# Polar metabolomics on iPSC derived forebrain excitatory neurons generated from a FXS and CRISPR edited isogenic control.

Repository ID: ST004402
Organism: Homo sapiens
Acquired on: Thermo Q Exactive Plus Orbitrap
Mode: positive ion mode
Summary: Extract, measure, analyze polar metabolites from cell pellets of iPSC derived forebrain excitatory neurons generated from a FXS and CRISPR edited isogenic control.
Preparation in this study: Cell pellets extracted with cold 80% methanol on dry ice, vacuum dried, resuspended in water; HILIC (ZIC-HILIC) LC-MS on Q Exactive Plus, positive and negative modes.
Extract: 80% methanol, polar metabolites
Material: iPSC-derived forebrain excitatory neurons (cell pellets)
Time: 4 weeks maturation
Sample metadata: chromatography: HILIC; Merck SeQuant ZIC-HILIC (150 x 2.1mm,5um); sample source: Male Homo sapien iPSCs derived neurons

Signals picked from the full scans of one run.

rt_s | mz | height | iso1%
186 | 227.103 | 4.0e4 | -
186 | 226.107 | 2.9e4 | -
187 | 82.066 | 4.1e4 | -
187 | 234.149 | 4.0e4 | -
187 | 121.105 | 4.0e4 | -
187 | 258.170 | 3.4e4 | -
188 | 304.300 | 4.8e5 | -
188 | 190.051 | 2.4e5 | -
188 | 204.088 | 1.1e5 | -
188 | 222.098 | 5.4e4 | -
188 | 182.118 | 5.0e4 | -
188 | 98.080 | 4.1e4 | -
188 | 403.109 | 4.0e4 | -
188 | 238.180 | 3.9e4 | -
188 | 97.065 | 3.8e4 | -
188 | 261.110 | 3.6e4 | -
190 | 154.053 | 9.7e4 | -
190 | 178.109 | 8.9e4 | -
190 | 296.258 | 4.8e4 | -
190 | 264.196 | 4.3e4 | -
190 | 163.133 | 4.1e4 | -
190 | 245.149 | 3.6e4 | -
190 | 159.076 | 3.5e4 | -
191 | 208.154 | 1.7e5 | -
191 | 171.185 | 1.5e5 | -
191 | 633.171 | 7.9e4 | -
191 | 193.122 | 3.1e4 | -
193 | 212.105 | 6.1e4 | -
193 | 133.079 | 5.3e4 | -
193 | 166.123 | 4.7e4 | -
193 | 102.055 | 4.4e4 | -
194 | 196.119 | 7.2e4 | -
194 | 235.107 | 4.9e4 | -
196 | 128.107 | 6.9e4 | -
196 | 214.144 | 5.1e4 | -
196 | 146.060 | 4.3e4 | -
196 | 101.060 | 3.3e4 | -
197 | 124.052 | 9.4e4 | -
197 | 186.222 | 9.0e4 | -
197 | 119.061 | 5.8e4 | -
197 | 194.129 | 5.1e4 | -
197 | 171.138 | 4.5e4 | -
197 | 197.128 | 4.1e4 | -
197 | 144.138 | 3.7e4 | -
197 | 170.165 | 2.8e4 | -
199 | 119.086 | 1.0e5 | -
199 | 232.108 | 5.6e4 | -
199 | 259.107 | 4.5e4 | -
199 | 187.108 | 4.0e4 | -
199 | 201.160 | 3.6e4 | -
199 | 215.094 | 3.5e4 | -
200 | 220.108 | 1.7e5 | -
200 | 164.082 | 8.9e4 | -
200 | 488.154 | 7.3e4 | -
200 | 235.119 | 6.3e4 | -
200 | 218.103 | 5.3e4 | -
200 | 261.131 | 3.1e4 | -
201 | 118.091 | 8.9e4 | -
201 | 203.081 | 5.1e4 | -
201 | 150.055 | 3.9e4 | -
203 | 212.084 | 6.4e4 | -
203 | 399.027 | 5.2e4 | -
204 | 172.097 | 4.9e5 | 11
204 | 217.126 | 1.6e5 | -
204 | 176.118 | 7.7e4 | -
204 | 254.078 | 6.6e4 | -
204 | 124.112 | 4.0e4 | -
204 | 184.133 | 4.0e4 | -
206 | 97.040 | 8.7e4 | -
206 | 268.129 | 5.1e4 | -
206 | 182.190 | 4.3e4 | -
206 | 196.097 | 3.9e4 | -
206 | 215.158 | 3.6e4 | -
206 | 135.092 | 3.4e4 | -
207 | 170.117 | 1.7e5 | -
207 | 222.149 | 1.4e5 | -
207 | 263.096 | 6.7e4 | -
207 | 142.123 | 6.2e4 | -
207 | 195.113 | 5.5e4 | -
207 | 112.040 | 5.1e4 | -
207 | 549.543 | 4.5e4 | -
207 | 110.097 | 4.3e4 | -
207 | 356.156 | 4.1e4 | -
207 | 172.169 | 3.9e4 | -
209 | 72.081 | 4.5e5 | -
209 | 341.127 | 1.3e5 | -
209 | 96.045 | 8.9e4 | -
209 | 250.093 | 8.1e4 | -
209 | 178.086 | 6.7e4 | -
209 | 92.058 | 5.0e4 | -
209 | 159.076 | 3.0e4 | -
210 | 178.116 | 1.5e5 | -
210 | 89.071 | 7.8e4 | -
210 | 118.083 | 7.7e4 | -
210 | 111.044 | 3.4e4 | -
211 | 290.165 | 6.2e4 | -
211 | 663.453 | 5.6e4 | -
211 | 200.128 | 5.4e4 | -
211 | 272.185 | 4.1e4 | -
211 | 340.284 | 4.0e4 | -
211 | 175.152 | 3.7e4 | -
211 | 132.121 | 3.3e4 | -
211 | 211.144 | 3.2e4 | -
213 | 178.129 | 1.6e5 | -
213 | 196.133 | 1.2e5 | -
213 | 118.090 | 7.2e4 | -
213 | 112.076 | 7.1e4 | -
213 | 240.123 | 4.1e4 | -
213 | 630.618 | 3.8e4 | -
213 | 95.086 | 3.6e4 | -
213 | 232.108 | 3.3e4 | -
214 | 439.327 | 1.9e5 | -
214 | 178.131 | 1.6e5 | -
214 | 182.118 | 5.8e4 | -
214 | 164.107 | 4.1e4 | -
214 | 132.089 | 3.7e4 | -
214 | 162.091 | 2.9e4 | -
216 | 210.196 | 1.2e5 | -
216 | 197.103 | 7.9e4 | -
216 | 188.093 | 7.7e4 | -
216 | 149.071 | 7.0e4 | -
216 | 75.056 | 4.9e4 | -
216 | 220.097 | 4.6e4 | -
216 | 253.128 | 4.3e4 | -
216 | 129.139 | 3.2e4 | -
216 | 212.164 | 2.9e4 | -
217 | 245.136 | 2.0e5 | -
217 | 149.082 | 1.8e5 | -
217 | 150.077 | 1.6e5 | -
217 | 107.061 | 1.6e5 | -
217 | 177.139 | 9.2e4 | -
217 | 105.113 | 4.1e4 | -
217 | 127.056 | 3.8e4 | -
217 | 342.336 | 3.1e4 | -
219 | 130.123 | 3.8e5 | -
219 | 127.123 | 2.0e5 | -
219 | 180.138 | 1.4e5 | -
219 | 179.119 | 1.0e5 | -
219 | 169.072 | 8.4e4 | -
219 | 212.104 | 7.3e4 | -
219 | 167.154 | 6.3e4 | -
219 | 141.077 | 4.8e4 | -
219 | 440.331 | 4.7e4 | -
219 | 96.064 | 4.5e4 | -
219 | 102.055 | 4.2e4 | -
219 | 187.097 | 4.0e4 | -
219 | 208.170 | 4.0e4 | -
219 | 232.118 | 3.9e4 | -
220 | 128.954 | 4.7e5 | -
220 | 150.128 | 1.7e5 | -
220 | 188.164 | 1.2e5 | -
220 | 164.093 | 9.3e4 | -
220 | 198.088 | 5.5e4 | -
220 | 178.145 | 4.9e4 | -
220 | 223.144 | 3.5e4 | -
220 | 297.242 | 3.1e4 | -
222 | 185.128 | 4.9e4 | -
223 | 193.096 | 4.3e4 | -
223 | 89.060 | 3.3e4 | -
225 | 134.060 | 4.3e5 | -
225 | 252.109 | 1.4e5 | -
225 | 120.056 | 9.8e4 | -
225 | 183.149 | 5.1e4 | -
226 | 139.050 | 4.1e5 | -
226 | 206.093 | 1.5e5 | -
226 | 93.045 | 6.4e4 | -
226 | 169.142 | 3.8e4 | -
226 | 142.159 | 3.5e4 | -
226 | 784.582 | 2.9e4 | -
227 | 118.091 | 8.0e4 | -
227 | 218.103 | 4.8e4 | -
227 | 208.097 | 4.0e4 | -
229 | 162.103 | 8.7e4 | -
229 | 170.072 | 8.5e4 | -
229 | 343.306 | 4.5e4 | -
229 | 206.067 | 3.8e4 | -
230 | 201.138 | 5.7e4 | -
230 | 226.012 | 5.3e4 | -
230 | 149.096 | 4.2e4 | -
230 | 103.076 | 3.8e4 | -
232 | 124.076 | 2.3e5 | -
232 | 104.103 | 1.1e5 | -
232 | 196.077 | 1.0e5 | -
232 | 126.055 | 7.6e4 | -
232 | 161.082 | 6.3e4 | -
232 | 252.159 | 5.4e4 | -
232 | 199.108 | 5.1e4 | -
232 | 234.149 | 4.6e4 | -
232 | 368.425 | 4.5e4 | -
232 | 208.181 | 4.1e4 | -
232 | 111.044 | 3.8e4 | -
232 | 264.159 | 3.2e4 | -
233 | 72.081 | 4.6e5 | -
233 | 271.075 | 1.3e5 | -
233 | 244.154 | 1.1e5 | -
233 | 171.078 | 1.0e5 | -
233 | 103.095 | 5.7e4 | -
233 | 208.108 | 4.7e4 | -
233 | 146.060 | 4.7e4 | -
233 | 278.248 | 4.1e4 | -
